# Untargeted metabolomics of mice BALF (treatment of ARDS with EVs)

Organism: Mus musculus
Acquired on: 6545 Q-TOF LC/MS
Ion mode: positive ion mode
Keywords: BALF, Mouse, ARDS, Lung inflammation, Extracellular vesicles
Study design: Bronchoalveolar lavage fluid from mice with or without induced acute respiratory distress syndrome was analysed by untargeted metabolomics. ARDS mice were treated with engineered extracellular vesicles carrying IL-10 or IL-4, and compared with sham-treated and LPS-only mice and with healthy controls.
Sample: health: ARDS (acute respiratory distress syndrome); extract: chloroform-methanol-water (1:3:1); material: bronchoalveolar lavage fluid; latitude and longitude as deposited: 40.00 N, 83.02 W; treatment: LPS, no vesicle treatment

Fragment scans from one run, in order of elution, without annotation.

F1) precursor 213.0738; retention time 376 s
strong (>30%): 177.032 167.969 163.016 160.928 153.015 141.939 84.960 82.982
medium (5-30%): 213.073 180.879 178.226 162.932 155.031 151.922 151.010 150.947 150.912 135.941 126.997 126.968 113.006 112.075 82.944 81.033
weak (<5%): 177.059 134.944

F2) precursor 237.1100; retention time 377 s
strong (>30%): 237.111
medium (5-30%): 227.873 220.975 220.855 218.988 216.938 209.922 204.998 204.965 204.890 202.904 190.991 172.927 156.971
weak (<5%): 220.925 219.893 219.030 209.906 202.930 194.858 191.020 187.121 172.988 136.070

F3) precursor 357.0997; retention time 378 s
strong (>30%): 321.123
medium (5-30%): 277.096 233.070 189.044

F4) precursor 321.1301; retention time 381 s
strong (>30%): 321.129 303.141 277.097 233.069 189.044
medium (5-30%): 289.125 288.855 287.748 284.879 277.345 275.888 270.934 270.907 266.900 259.087 256.868 234.075 231.051 220.880 215.062 194.873 187.027 171.034 145.017 80.947
weak (<5%): 303.797 274.798 242.913 202.114

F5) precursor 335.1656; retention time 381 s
strong (>30%): 335.169 303.141
medium (5-30%): 304.146 298.900 288.962 277.099 233.072 217.075 215.123
weak (<5%): 292.065 284.887 266.924 220.969

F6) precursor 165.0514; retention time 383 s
strong (>30%): 133.023 132.903 117.030 116.993 103.013 100.931 88.969 86.955 84.960 56.942
medium (5-30%): 150.010 149.016 147.038 147.002 146.964 146.931 132.986 132.959 131.923 128.934 120.957 116.928 110.011 108.021 106.987 104.995 102.970 102.018 90.948 88.998 88.911 82.980 73.004 68.981 62.956 60.984

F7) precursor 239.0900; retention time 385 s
strong (>30%): 195.879 179.070 160.940 143.041
medium (5-30%): 239.090 220.884 206.884 192.912 182.967 180.068 180.048 179.924 178.884 175.214 164.901 157.989 144.042 125.021 118.984 84.961 74.929
weak (<5%): 111.043

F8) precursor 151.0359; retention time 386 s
strong (>30%): 103.015 89.000
medium (5-30%): 140.961 133.025 132.903 119.007 118.987 118.974 106.982 91.958 86.956 74.928 73.002 67.051 60.985
weak (<5%): 83.010

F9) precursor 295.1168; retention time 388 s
strong (>30%): 295.116
medium (5-30%): 266.809 250.864 249.114 244.962 244.934 231.863 230.956 226.912 226.882 212.946 207.101 186.902 168.981 136.076 91.054
weak (<5%): 263.863 262.972 259.087 258.948 250.903 240.876 235.154 233.868 232.774 222.903 218.011 216.996 215.101 214.903 207.133 198.897 188.852 162.039

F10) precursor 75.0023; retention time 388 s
strong (>30%): 74.931
medium (5-30%): 75.042 75.003
weak (<5%): 75.290 75.076

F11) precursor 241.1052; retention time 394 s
strong (>30%): 241.105 205.907 183.066 172.936 148.918 136.934 120.013 87.980 84.960
medium (5-30%): 222.965 217.881 208.938 196.883 191.905 190.996 190.966 190.941 179.917 164.924 149.019 120.034 118.919 113.044 106.001 90.975
weak (<5%): 217.909 183.126

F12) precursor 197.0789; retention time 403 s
strong (>30%): 197.079 178.974 164.947 164.904 155.897 154.976 147.042 146.961 136.931 134.966 132.961 117.031 88.951 86.958 85.998 84.960
medium (5-30%): 179.894 166.841 152.870 146.998 135.025 132.881 106.984 84.972 71.885
weak (<5%): 134.996 117.059

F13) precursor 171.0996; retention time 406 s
strong (>30%): 152.981 138.964 122.969 121.005 74.932
medium (5-30%): 171.100 153.140 153.090 142.895 140.965 140.916 139.016 135.021 134.941 126.983 123.020 120.953 116.933 111.079 106.987 104.958 92.951 90.993 88.955 84.960 69.021 58.065
weak (<5%): 153.030 83.050

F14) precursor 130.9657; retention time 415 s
strong (>30%): 130.966 84.960
medium (5-30%): 114.956 102.997 102.944 86.974

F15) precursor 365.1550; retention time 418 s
strong (>30%): 365.159 321.124
medium (5-30%): 333.148 328.918 292.915 277.098 259.086 233.071 232.840 120.080
weak (<5%): 347.164 329.032 322.121 321.365 319.104 305.149 302.011 300.914 278.872 260.160 225.192 215.061 209.044 204.890 189.066 189.042 111.007

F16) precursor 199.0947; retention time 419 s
strong (>30%): 199.096 167.043 166.960 154.015 148.948 138.963 120.955 88.955 84.959 56.963
medium (5-30%): 181.006 180.964 170.913 168.961 154.062 150.998 137.025 136.980 136.917 135.082 130.949 125.060 110.054 59.069
weak (<5%): 137.048

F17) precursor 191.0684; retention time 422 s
strong (>30%): 191.068 165.937 161.036 158.927 154.971 148.111 127.007 100.992 84.958 82.959 70.959 68.981
medium (5-30%): 172.935 145.931 135.905 128.067 127.858 126.968 112.996 100.970 74.933 70.978 55.059
weak (<5%): 158.949 129.141 109.020

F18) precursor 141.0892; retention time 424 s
strong (>30%): 79.014 76.930
medium (5-30%): 120.955 109.024 108.955 102.942 96.080 90.977 81.068 80.945 58.953

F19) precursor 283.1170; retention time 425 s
strong (>30%): 283.118 250.931 223.089 218.929 204.901 200.926 136.074 84.961 83.022
medium (5-30%): 264.929 251.117 251.040 236.855 236.010 232.947 228.974 224.045 219.960 218.992 218.871 216.909 214.943 213.949 213.917 209.076 206.829 188.924 185.897 177.090 171.093 168.876 142.940 125.060 88.111 74.930 55.933

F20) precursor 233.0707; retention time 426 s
strong (>30%): 187.065 129.022 70.981
medium (5-30%): 233.070 214.978 208.868 184.998 182.987 174.897 157.041 155.074 155.026 140.920 137.057 136.931 130.998 125.028 112.990 86.991 76.926 74.930
weak (<5%): 159.036

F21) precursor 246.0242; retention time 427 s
strong (>30%): 246.025 214.918 167.956 151.922
medium (5-30%): 192.045 166.156 166.054 84.959 61.008

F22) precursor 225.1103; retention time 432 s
strong (>30%): 225.112 207.882 206.948 206.905 192.938 188.944 188.825 180.922 171.094 170.933 161.015 160.936 159.002 150.927 144.939 133.104 128.951 111.003 100.937 97.064 95.016 84.959
medium (5-30%): 207.911 196.910 195.912 188.841 179.067 175.964 165.008 164.907 160.954 135.062 135.023 100.959 55.054

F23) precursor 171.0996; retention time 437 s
strong (>30%): 171.099 122.968 102.944
medium (5-30%): 152.991 152.978 148.922 139.014 138.964 134.940 126.952 121.001 120.950 116.931 104.959 69.068

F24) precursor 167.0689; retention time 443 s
strong (>30%): 136.983 120.952 102.940 88.953 84.960
medium (5-30%): 148.964 148.946 139.069 138.964 137.035 135.017 125.909 124.953 117.028 116.992 106.976 104.946 95.009 88.996 74.930 58.942 56.964
weak (<5%): 134.996 74.997

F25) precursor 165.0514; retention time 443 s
strong (>30%): 146.958 132.904 117.030 103.015 100.932 88.969 56.942
medium (5-30%): 160.991 147.042 147.003 146.936 135.007 134.997 134.023 132.958 130.923 123.075 123.040 122.940 120.917 119.008 116.992 110.992 106.944 102.969 101.947 101.010 100.956 97.002 88.911 86.965 86.953 55.935
weak (<5%): 134.941 118.967 50.995

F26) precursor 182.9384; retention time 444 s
strong (>30%): 182.937 165.052 136.932
medium (5-30%): 173.895 166.957 166.937 165.092 164.945 154.970 151.035 150.990 150.964 150.926 147.014 134.949 118.984
weak (<5%): 151.018 113.105

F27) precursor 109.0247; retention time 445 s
strong (>30%): 109.025 79.014 76.927
medium (5-30%): 91.042 90.979 84.959
weak (<5%): 101.006 100.971 76.998

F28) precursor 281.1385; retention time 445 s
strong (>30%): 281.135 230.957 216.941 212.948 198.931
medium (5-30%): 263.128 248.897 245.873 244.973 232.919 230.876 226.961 224.103 223.094 219.964 213.906 209.077 194.908 189.857 176.868 173.918 165.054 123.041 70.065
weak (<5%): 260.953 244.873 231.912 183.033

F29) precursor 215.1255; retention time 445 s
strong (>30%): 215.123 140.917 136.931 84.959
medium (5-30%): 207.066 197.918 196.986 188.927 182.911 178.980 178.951 169.939 164.961 164.901 163.114 151.009 140.953 137.060 134.909 125.025 118.921 115.020 108.962 72.045
weak (<5%): 170.928 167.039 151.913

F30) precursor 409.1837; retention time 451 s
strong (>30%): 409.183
medium (5-30%): 365.148 361.146 345.153 344.870 303.113 277.098 233.071 201.073 189.043
weak (<5%): 391.197 377.177 364.313 347.813 343.116 337.930 322.989 322.133 273.128 261.133 259.086 247.009 243.294 231.108 215.051 185.078 170.052 125.051 97.026 68.023
